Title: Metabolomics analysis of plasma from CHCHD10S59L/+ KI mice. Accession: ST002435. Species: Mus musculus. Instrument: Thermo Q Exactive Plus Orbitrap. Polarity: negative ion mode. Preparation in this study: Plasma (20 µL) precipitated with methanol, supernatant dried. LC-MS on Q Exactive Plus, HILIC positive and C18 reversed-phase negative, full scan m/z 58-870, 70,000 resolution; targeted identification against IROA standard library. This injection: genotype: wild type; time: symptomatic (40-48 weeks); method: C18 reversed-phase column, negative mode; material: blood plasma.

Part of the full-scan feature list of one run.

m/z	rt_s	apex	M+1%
158.081	421	2.3e6	7
188.986	426	1.3e7	-
338.893	426	3.6e6	-
277.976	426	2.8e6	9
178.050	426	2.8e8	10
134.060	426	1.6e7	8
379.091	426	9.0e6	18
357.110	426	7.4e6	23
296.950	426	2.0e6	13
246.038	427	1.0e7	11
340.890	427	3.5e6	12
308.009	427	1.5e6	16
236.009	427	1.4e6	11
145.050	428	1.8e6	-
200.092	428	1.6e6	-
261.008	431	1.9e6	-
172.097	438	1.6e7	9
131.070	444	1.7e6	6
230.997	448	3.1e6	8
159.065	453	4.0e6	8
172.040	458	2.0e6	11
192.066	466	4.2e6	10
258.135	471	5.1e6	14
158.081	473	2.6e6	8
172.991	475	4.5e7	7
241.119	478	6.4e6	12
283.083	479	2.0e6	17
250.112	483	1.3e6	12
258.135	485	5.5e6	14
290.173	485	5.5e6	12
158.081	487	4.8e6	8
212.002	488	5.6e7	9
279.990	489	2.4e6	10
110.975	489	1.7e6	-
131.070	490	1.5e6	7
228.033	496	1.5e6	10
293.118	497	4.4e6	12
221.947	500	2.0e6	-
241.119	502	2.8e7	12
309.107	502	3.6e6	12
172.097	502	1.9e6	9
363.120	502	2.2e6	18
818.855	507	2.6e6	77
396.124	507	1.5e6	19
208.061	511	3.2e6	12
192.066	511	2.7e6	10
172.097	513	1.0e7	8
174.955	514	5.3e6	-
231.077	518	2.9e6	14
395.217	518	1.8e7	19
204.066	518	3.9e6	-
187.110	518	2.9e6	-
377.136	518	2.4e6	19
186.113	518	1.1e9	10
286.039	518	2.2e7	11
373.235	518	1.4e7	21
125.096	518	1.4e7	8
115.920	518	1.3e7	-
222.090	518	5.6e6	10
244.072	518	3.3e6	-
208.095	518	2.8e6	-
115.920	519	1.4e7	-
142.123	519	1.9e6	-
463.205	519	3.2e6	23
456.158	519	1.9e6	-
305.013	519	1.4e6	-
254.101	519	3.6e7	11
457.187	519	2.1e6	-
214.108	519	1.9e6	-
134.894	519	1.7e6	-
322.089	520	2.7e6	20
316.072	520	1.6e6	21
224.056	521	2.7e6	-
377.042	521	1.3e6	-
144.045	522	8.7e6	-
234.135	524	4.3e6	11
240.124	524	2.4e6	14
221.947	525	2.4e6	-
230.140	525	2.2e6	14
99.925	525	1.5e6	-
116.920	525	2.6e6	-
144.923	525	1.4e6	-
216.124	525	3.5e6	10
248.150	525	2.2e6	-
196.010	526	1.5e6	6
207.931	526	1.3e6	-
235.926	526	2.2e6	-
426.191	528	2.3e6	20
197.043	528	3.1e6	7
129.055	528	2.8e7	7
245.013	528	5.8e6	11
247.119	529	1.7e6	12
164.035	529	1.7e6	10
245.093	530	4.6e6	13
206.082	530	5.1e6	10
226.108	530	1.8e6	11
201.113	531	1.9e6	12
184.097	531	1.4e6	11
488.227	533	1.7e6	20
257.035	534	1.5e6	10
